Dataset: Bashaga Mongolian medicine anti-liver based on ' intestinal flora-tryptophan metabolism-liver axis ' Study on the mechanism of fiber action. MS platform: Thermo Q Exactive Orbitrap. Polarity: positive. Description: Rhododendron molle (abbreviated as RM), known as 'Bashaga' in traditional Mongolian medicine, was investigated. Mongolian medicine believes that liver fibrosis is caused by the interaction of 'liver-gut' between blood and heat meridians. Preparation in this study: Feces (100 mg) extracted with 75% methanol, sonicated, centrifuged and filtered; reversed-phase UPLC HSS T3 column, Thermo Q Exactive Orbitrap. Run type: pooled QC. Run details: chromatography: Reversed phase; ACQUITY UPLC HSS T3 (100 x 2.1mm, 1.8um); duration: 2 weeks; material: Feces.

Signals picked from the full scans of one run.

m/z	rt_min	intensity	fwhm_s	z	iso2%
123.0798	4.62	3.3e5	18	-	-
423.3625	4.62	3.1e5	13	-	-
416.2465	4.62	3.0e5	7	-	-
441.3729	4.62	2.9e5	13	-	-
409.3104	4.62	2.6e5	15	-	-
263.1644	4.62	1.4e5	22	-	-
333.2426	4.70	6.2e5	11	-	-
163.0392	4.70	4.5e5	11	-	-
314.3053	4.70	1.9e5	11	-	-
242.2844	4.73	1.1e6	9	-	-
363.2531	4.73	7.6e5	9	-	-
345.2426	4.73	3.5e5	11	-	-
251.2006	4.73	2.4e5	11	-	-
378.3119	4.77	8.6e5	7	-	-
345.0874	4.77	4.4e5	9	-	-
456.2809	4.77	2.5e5	13	-	-
130.0654	4.77	1.9e5	13	-	-
387.2532	4.81	8.6e5	13	1	-
165.0913	4.81	6.0e5	9	-	-
405.2638	4.81	5.9e5	11	1	-
354.1912	4.81	3.9e5	9	-	-
339.2320	4.81	3.7e5	7	-	-
127.1121	4.81	1.6e5	9	-	-
482.3305	4.84	1.4e6	11	1	-
274.2742	4.84	5.6e5	11	-	-
480.3533	4.84	5.3e5	13	1	-
464.3202	4.84	2.2e5	11	-	-
389.2688	4.88	2.1e6	11	1	-
480.3148	4.88	1.8e6	11	1	-
316.2848	4.88	1.1e6	11	1	-
423.2745	4.88	6.1e5	9	-	-
255.1340	4.88	3.8e5	9	-	-
439.3210	4.92	1.2e6	15	1	-
382.3317	4.92	2.1e5	11	-	-
223.0967	4.92	2.0e5	7	-	-
121.0288	4.92	2.0e5	26	-	-
393.3151	4.92	1.6e5	26	-	-
256.3000	4.95	1.8e6	7	-	-
500.3433	4.95	1.6e6	13	1	-
295.2270	4.95	1.3e6	18	1	-
313.2374	4.95	1.0e6	13	1	-
353.2302	4.95	8.8e5	20	1	-
228.1961	4.95	7.7e5	11	1	-
309.2789	4.95	7.3e5	9	-	-
475.3423	4.95	7.0e5	11	1	-
413.3741	4.95	6.7e5	11	-	-
232.1334	4.95	3.1e5	9	-	-
477.3216	4.95	1.8e5	13	-	-
193.1591	4.95	1.8e5	13	-	-
424.3655	4.95	1.7e5	9	-	-
291.2685	4.95	1.6e5	9	-	-
367.2821	4.95	1.4e5	13	-	-
425.3416	4.99	9.9e5	20	1	-
385.2376	4.99	2.7e5	18	-	-
483.3157	4.99	1.8e5	11	-	-
207.1747	4.99	1.5e5	41	-	-
363.3007	5.03	7.9e5	13	1	-
433.3317	5.03	4.4e5	11	1	-
381.3117	5.03	3.6e5	15	-	-
298.2742	5.06	1.8e6	13	1	-
280.2637	5.06	1.6e6	13	1	-
277.2164	5.06	9.2e5	18	-	-
324.2019	5.10	2.3e6	11	-	-
310.2743	5.10	1.7e6	7	-	-
295.1907	5.10	1.6e6	9	-	-
404.3274	5.10	1.0e6	11	-	-
329.1573	5.10	9.1e5	9	-	-
272.2586	5.10	9.0e5	9	-	-
443.3523	5.10	8.1e5	20	1	-
688.3748	5.10	6.6e5	9	-	-
292.2638	5.10	5.7e5	7	-	-
184.0033	5.10	5.0e5	20	-	-
356.2669	5.10	4.9e5	22	-	-
693.3304	5.10	4.4e5	9	-	-
200.2276	5.10	4.1e5	37	-	-
412.2912	5.10	4.0e5	9	-	-
200.2453	5.10	3.5e5	37	-	-
110.5190	5.10	3.2e5	9	-	-
195.1020	5.10	2.8e5	7	-	-
351.2532	5.10	2.7e5	11	-	-
225.0296	5.10	2.7e5	48	-	-
224.0119	5.10	2.2e5	22	-	-
427.3568	5.10	2.1e5	15	-	-
286.2743	5.10	1.8e5	11	-	-
201.2353	5.10	1.7e5	13	-	-
104.0309	5.10	1.7e5	80	-	-
307.2271	5.10	1.6e5	13	-	-
327.2177	5.10	1.5e5	11	-	-
241.0021	5.10	1.4e5	15	-	-
223.1331	5.14	7.6e5	11	-	-
407.2796	5.14	7.2e5	11	1	-
239.1643	5.14	1.3e5	28	-	-
455.3524	5.17	1.6e6	11	1	-
473.3633	5.17	1.1e6	11	1	-
423.3626	5.17	9.5e5	15	-	-
277.1800	5.17	9.3e5	13	1	-
459.2840	5.17	7.9e5	7	-	-
437.3022	5.17	6.0e5	9	-	-
598.3377	5.17	5.1e5	13	-	-
451.3182	5.17	2.5e5	11	-	-
419.3301	5.17	1.7e5	20	-	-
205.1226	5.17	1.3e5	11	-	-
123.0795	5.21	1.9e5	11	-	-
175.1484	5.28	2.2e6	11	-	-
243.2109	5.28	2.1e6	9	-	-
321.2579	5.28	2.1e6	9	1	-
247.1695	5.28	1.9e6	9	-	-
514.3225	5.28	1.8e6	9	-	-
118.0655	5.28	1.7e6	11	-	-
189.1640	5.28	1.7e6	11	-	-
207.1383	5.28	1.5e6	11	-	-
215.1797	5.28	1.4e6	9	-	-
412.2330	5.28	1.3e6	11	1	-
289.2164	5.28	1.3e6	9	-	-
487.2382	5.28	1.3e6	9	-	-
149.1328	5.28	1.2e6	9	-	-
147.1170	5.28	1.2e6	9	-	-
203.1797	5.28	1.1e6	11	-	-
195.1383	5.28	1.0e6	11	-	-
229.1953	5.28	1.0e6	9	-	-
437.3410	5.28	1.0e6	17	1	-
133.1015	5.28	9.7e5	11	-	-
487.3047	5.28	9.5e5	9	-	-
125.9866	5.28	9.3e5	13	-	-
181.1225	5.28	8.7e5	9	-	-
203.1433	5.28	8.6e5	9	-	-
201.1639	5.28	8.1e5	9	-	-
499.3401	5.28	7.9e5	17	-	-
233.1539	5.28	7.6e5	11	-	-
261.1852	5.28	7.3e5	11	-	-
490.2468	5.28	7.2e5	9	-	-
159.1171	5.28	7.2e5	9	-	-
121.1016	5.28	7.1e5	11	-	-
151.0355	5.28	7.0e5	9	-	-
499.3032	5.28	7.0e5	13	-	-
119.0860	5.28	6.9e5	9	-	-
519.2780	5.28	6.9e5	13	-	-
529.3507	5.28	6.5e5	15	-	-
163.1483	5.28	6.3e5	11	-	-
501.3196	5.28	6.3e5	11	-	-
481.2770	5.28	6.1e5	11	-	-
148.1334	5.28	5.7e5	17	-	-
517.3506	5.28	5.6e5	15	-	-
270.2794	5.28	5.5e5	9	-	-
257.2265	5.28	5.4e5	11	-	-
301.2163	5.28	5.3e5	9	-	-
445.2947	5.28	5.3e5	13	-	-
102.5361	5.28	5.3e5	24	-	-
485.3256	5.28	5.2e5	11	1	-
186.9813	5.28	5.0e5	13	-	-
189.1277	5.28	4.7e5	9	-	-
193.1227	5.28	4.6e5	9	-	-
200.2282	5.28	4.6e5	17	-	-
105.0705	5.28	4.6e5	11	-	-
513.3560	5.28	4.3e5	13	-	-
394.2955	5.28	4.3e5	13	-	-
397.3106	5.28	4.3e5	20	-	-
249.1851	5.28	4.3e5	30	-	-
163.1120	5.28	4.3e5	9	-	-
497.3246	5.28	4.2e5	11	-	-
220.1545	5.28	4.1e5	15	-	-
200.2473	5.28	4.1e5	24	-	-
169.1226	5.28	4.1e5	13	-	-
519.3670	5.28	4.0e5	15	-	-
471.3110	5.28	4.0e5	13	-	-
149.0963	5.28	4.0e5	13	-	-
278.1964	5.28	3.9e5	28	-	-
307.2636	5.28	3.9e5	9	-	-
427.2843	5.28	3.9e5	11	-	-
545.3446	5.28	3.8e5	13	-	-
531.3299	5.28	3.8e5	13	-	-
489.3210	5.28	3.8e5	11	-	-
151.1120	5.28	3.7e5	11	-	-
185.1328	5.28	3.5e5	11	-	-
208.0606	5.28	3.5e5	13	-	-
430.2635	5.28	3.5e5	13	-	-
473.2896	5.28	3.4e5	9	-	-
321.2426	5.28	3.4e5	11	-	-
469.2941	5.28	3.4e5	13	-	-
112.5201	5.28	3.3e5	11	-	-
172.2061	5.28	3.3e5	22	-	-
306.1907	5.28	3.3e5	13	-	-
258.2796	5.28	3.2e5	9	-	-
407.2411	5.28	3.1e5	11	-	-
369.2626	5.28	3.0e5	11	-	-
547.3611	5.28	3.0e5	17	-	-
443.2791	5.28	3.0e5	13	-	-
379.2985	5.28	3.0e5	13	-	-
503.2996	5.28	2.9e5	22	-	-
287.2008	5.28	2.9e5	11	-	-
489.3576	5.28	2.8e5	13	-	-
236.1728	5.28	2.8e5	13	-	-
263.2007	5.28	2.8e5	9	-	-
303.2323	5.28	2.8e5	13	-	-
417.3364	5.28	2.8e5	13	-	-
319.2270	5.28	2.7e5	20	-	-
431.2778	5.28	2.6e5	13	-	-
442.3025	5.28	2.6e5	20	-	-
274.2742	5.28	2.6e5	22	-	-
131.0858	5.28	2.6e5	11	-	-
463.3057	5.28	2.5e5	7	-	-
208.0395	5.28	2.5e5	11	-	-
173.1327	5.28	2.5e5	13	-	-
205.1590	5.28	2.4e5	17	-	-
203.1068	5.28	2.3e5	9	-	-
505.3148	5.28	2.2e5	13	-	-
547.3247	5.28	2.2e5	15	-	-
429.2616	5.28	2.2e5	11	-	-
191.1068	5.28	2.1e5	22	-	-
411.3593	5.28	2.1e5	15	-	-
417.2261	5.28	2.1e5	9	-	-
281.2478	5.32	1.9e6	9	-	-
279.2321	5.32	1.6e6	11	1	-
488.2459	5.32	1.3e6	9	-	-
357.2976	5.32	1.3e6	7	-	-
412.2463	5.32	1.0e6	11	1	-
875.4762	5.32	9.7e5	6	-	-
263.2372	5.32	9.7e5	13	-	-
475.3405	5.32	8.6e5	9	-	-
138.9955	5.32	7.9e5	13	-	-
299.2583	5.32	7.7e5	9	-	-
441.3369	5.32	5.8e5	15	1	-
531.3660	5.32	4.7e5	13	-	-
480.3160	5.32	4.4e5	9	-	-
533.3451	5.32	4.3e5	9	-	-
409.2575	5.32	4.3e5	19	-	-
584.3279	5.32	4.0e5	17	-	-
223.1694	5.32	3.7e5	11	-	-
109.1016	5.32	3.7e5	13	-	-
187.1484	5.32	3.7e5	11	-	-
399.3262	5.32	3.6e5	11	-	-
145.1015	5.32	3.6e5	9	-	-
459.3466	5.32	3.4e5	11	-	-
415.3208	5.32	3.3e5	20	-	-
487.3420	5.32	3.2e5	11	-	-
217.1953	5.32	3.0e5	13	-	-
319.1902	5.32	2.9e5	9	-	-
291.2320	5.32	2.4e5	9	-	-
425.3052	5.32	2.3e5	30	-	-
174.9536	5.32	2.2e5	13	-	-
339.2519	5.32	2.2e5	11	-	-
177.1276	5.32	2.2e5	17	-	-
153.0913	5.32	2.1e5	22	-	-
229.1590	5.32	2.1e5	13	-	-
123.1171	5.32	1.9e5	13	-	-
175.1121	5.32	1.8e5	20	-	-
315.2320	5.32	1.7e5	28	-	-
617.3313	5.35	1.7e6	15	-	-
158.1542	5.35	1.1e6	9	-	-
445.3315	5.35	4.0e5	17	1	-
311.2218	5.35	3.6e5	13	-	-
206.1905	5.35	3.4e5	6	-	-
593.3331	5.35	3.4e5	13	-	-
457.2955	5.35	3.3e5	15	-	-
367.2460	5.35	3.2e5	11	-	-
351.2152	5.35	3.2e5	17	-	-
154.0051	5.35	2.8e5	15	-	-
411.2718	5.35	2.7e5	9	-	-
387.2899	5.35	2.3e5	13	-	-
199.1807	5.35	2.1e5	243	-	-
278.2196	5.35	1.9e5	15	-	-
439.2850	5.35	1.8e5	15	-	-
364.2330	5.35	1.5e5	44	-	-
147.0442	5.35	1.4e5	15	-	-
439.3574	5.39	2.2e6	15	1	-
407.3272	5.39	1.8e6	13	1	-
335.2582	5.39	1.7e6	9	-	-
455.3161	5.39	1.0e6	13	1	-
658.3279	5.39	6.3e5	6	-	-
177.1640	5.39	5.6e5	13	-	-
482.3304	5.39	4.1e5	15	-	-
421.3466	5.39	3.3e5	22	-	-
309.2425	5.39	2.4e5	11	-	-
305.2475	5.39	2.3e5	28	-	-
651.2841	5.43	1.1e6	11	-	-
225.1487	5.43	8.3e5	9	-	-
346.6589	5.43	4.6e5	9	-	-
328.2847	5.43	3.2e5	15	-	-
111.5413	5.43	2.9e5	150	-	-
444.3557	5.43	1.6e5	11	-	-
453.3365	5.46	1.6e6	9	1	-
435.3257	5.46	2.6e5	19	-	-
108.0233	5.46	2.5e5	37	-	-
602.6198	5.46	2.2e5	9	-	-
473.3266	5.50	1.8e6	9	1	-
330.3005	5.50	1.1e6	9	1	-
270.3037	5.50	4.9e5	9	-	-
167.0705	5.50	3.9e5	13	-	-
193.0863	5.50	2.9e5	7	-	-
112.5198	5.50	2.8e5	11	-	-
751.3722	5.50	2.4e5	11	-	-
558.3854	5.53	1.2e6	7	-	-
457.3679	5.53	1.1e6	11	1	-
421.3065	5.53	9.4e5	11	1	-
470.2756	5.53	6.7e5	13	-	-
327.2684	5.53	3.0e5	7	-	-
443.2888	5.57	8.6e5	11	1	-
448.3248	5.57	8.0e5	13	1	-
466.3358	5.57	6.0e5	17	1	-
501.3212	5.57	5.4e5	9	-	-
309.2061	5.57	3.9e5	11	-	-
483.3110	5.57	2.2e5	11	-	-
284.6455	5.57	1.8e5	13	-	-
450.4057	5.61	8.9e5	11	1	-
107.0861	5.61	8.6e5	13	-	-
403.2959	5.61	8.5e5	9	1	-
277.1801	5.61	7.0e5	11	-	-
256.1459	5.61	6.0e5	11	2	-
475.2520	5.61	4.3e5	9	-	-
132.0810	5.61	3.9e5	11	-	-
262.1440	5.61	2.6e5	9	-	-
263.1644	5.61	1.6e5	13	-	-
299.1266	5.61	1.5e5	74	-	-
226.1228	5.64	1.7e6	7	-	-
351.3372	5.64	7.5e5	9	-	-
388.3060	5.64	3.7e5	22	-	-
487.3419	5.64	2.7e5	20	-	-
486.2303	5.64	2.3e5	11	-	-
246.1217	5.64	1.7e5	15	-	-
315.2532	5.68	1.1e6	9	1	-
337.2353	5.68	1.1e6	9	-	-
156.1205	5.68	8.0e5	61	-	-
284.3313	5.68	7.4e5	17	1	-
337.2525	5.68	6.4e5	11	-	-
396.3111	5.68	5.9e5	9	-	-
415.2119	5.68	3.2e5	9	-	-
172.1698	5.68	1.7e5	26	-	-
470.3331	5.68	1.6e5	13	-	-
301.2529	5.68	1.4e5	11	-	-
279.2321	5.71	2.2e6	11	1	-
356.2796	5.71	1.3e6	7	-	-
582.3430	5.71	6.1e5	9	-	-
332.3162	5.71	2.8e5	9	-	-
261.2215	5.71	2.7e5	9	-	-
240.2687	5.71	1.4e5	15	-	-
329.2476	5.71	1.3e5	11	-	-
109.0229	5.75	2.1e6	11	-	-
141.9588	5.75	1.6e6	9	-	-
109.5221	5.75	1.5e6	30	-	-
199.9881	5.75	9.6e5	87	-	-
199.9756	5.75	7.1e5	9	-	-
201.9759	5.75	6.9e5	26	-	-
110.5207	5.75	5.1e5	11	-	-
180.9900	5.75	5.0e5	9	-	-
130.5336	5.75	4.7e5	11	-	-
112.5201	5.75	4.5e5	30	-	-
224.0118	5.75	4.1e5	11	-	-
181.9884	5.75	3.2e5	9	-	-
159.9693	5.75	3.2e5	11	-	-
114.0170	5.75	2.9e5	22	-	-
132.0354	5.75	2.7e5	56	-	-
203.9714	5.75	2.5e5	61	-	-
186.9565	5.75	2.0e5	15	-	-
307.2634	5.75	1.6e5	17	-	-
154.9671	5.75	1.5e5	15	-	-
241.0020	5.75	1.4e5	20	-	-
166.9547	5.75	1.3e5	22	-	-
555.3372	5.75	1.3e5	13	-	-
263.2371	5.79	2.2e6	15	1	-
339.2510	5.79	1.1e6	15	-	-
406.3431	5.79	7.3e5	9	-	-
382.2437	5.79	7.1e5	11	-	-
284.2950	5.79	6.7e5	11	-	-
330.2640	5.79	6.0e5	15	-	-
245.2265	5.79	5.6e5	15	-	-
385.2375	5.79	5.0e5	9	-	-
572.3643	5.79	4.9e5	13	1	-
272.2951	5.79	3.8e5	11	-	-
175.1484	5.79	3.0e5	17	-	-
369.2620	5.79	1.9e5	19	-	-
642.3692	5.79	1.9e5	30	-	-
577.3195	5.79	1.7e5	13	-	-
387.1990	5.79	1.6e5	11	-	-
196.0171	5.82	2.3e6	26	-	-
330.3004	5.82	2.0e6	11	1	-
484.2757	5.82	1.8e6	9	1	-
441.3729	5.82	1.2e6	9	1	-
441.3371	5.82	8.5e5	22	1	-
423.3624	5.82	5.9e5	9	-	-
407.3311	5.82	5.8e5	11	-	-
489.2311	5.82	5.2e5	9	-	-
189.1640	5.82	4.4e5	11	-	-
317.2478	5.82	4.1e5	11	-	-
319.6847	5.82	3.9e5	9	-	-
203.1798	5.82	2.3e5	13	-	-
311.6985	5.82	1.9e5	9	-	-
137.9876	5.82	1.8e5	41	-	-
170.9810	5.82	1.8e5	63	-	-
179.9858	5.82	1.8e5	15	-	-
114.9644	5.82	1.6e5	43	-	-
155.9874	5.82	1.6e5	17	-	-
529.2723	5.82	1.6e5	11	-	-
277.1438	5.82	1.6e5	11	-	-
143.0398	5.82	1.4e5	32	-	-
443.3525	5.86	1.4e6	13	1	-
333.1674	5.86	3.7e5	9	-	-
177.1640	5.86	3.5e5	13	-	-
237.1123	5.86	3.4e5	9	-	-
209.1175	5.86	3.3e5	9	-	-
207.1746	5.86	2.3e5	15	-	-
